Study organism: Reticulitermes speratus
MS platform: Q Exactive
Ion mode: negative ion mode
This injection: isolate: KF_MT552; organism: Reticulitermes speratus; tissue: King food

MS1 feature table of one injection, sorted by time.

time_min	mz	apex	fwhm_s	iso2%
28.37	433.209	1.1e4	32	-
28.37	333.120	1.0e4	81	-
28.42	336.931	1.2e4	45	-
28.42	255.934	9.0e3	81	-
28.46	283.929	1.2e4	63	-
28.49	397.333	1.4e4	9	-
28.49	333.156	1.1e4	68	-
28.49	415.198	8.9e3	75	-
28.52	477.235	1.0e4	7	-
28.55	249.971	9.5e3	106	-
28.57	313.969	1.7e4	97	-
28.62	403.162	1.1e4	42	-
28.62	315.182	9.3e3	97	-
28.65	489.285	1.6e4	19	-
28.65	411.008	9.4e3	14	-
28.68	237.930	1.4e4	23	-
28.68	277.904	1.1e4	83	-
28.68	347.171	9.8e3	47	-
28.74	355.322	3.1e4	11	-
28.77	445.209	1.1e4	29	-
28.83	581.517	1.5e4	22	-
28.83	298.157	1.1e4	34	-
28.83	477.235	1.0e4	47	-
28.83	341.161	9.1e3	19	-
28.83	319.906	9.0e3	110	-
28.87	465.787	5.0e4	14	-
28.87	507.799	4.4e4	12	-
28.87	509.798	3.9e4	12	-
28.87	525.809	3.0e4	8	-
28.87	416.848	1.5e4	34	-
28.87	431.193	1.1e4	285	-
28.87	381.338	9.3e3	31	-
28.87	387.834	9.0e3	64	-
28.87	254.940	9.0e3	88	-
28.90	421.209	1.0e4	14	-
28.90	229.071	9.0e3	169	-
28.94	373.151	1.2e4	230	-
28.94	497.165	1.0e4	36	-
28.94	379.866	1.0e4	60	-
28.97	387.203	1.5e4	80	-
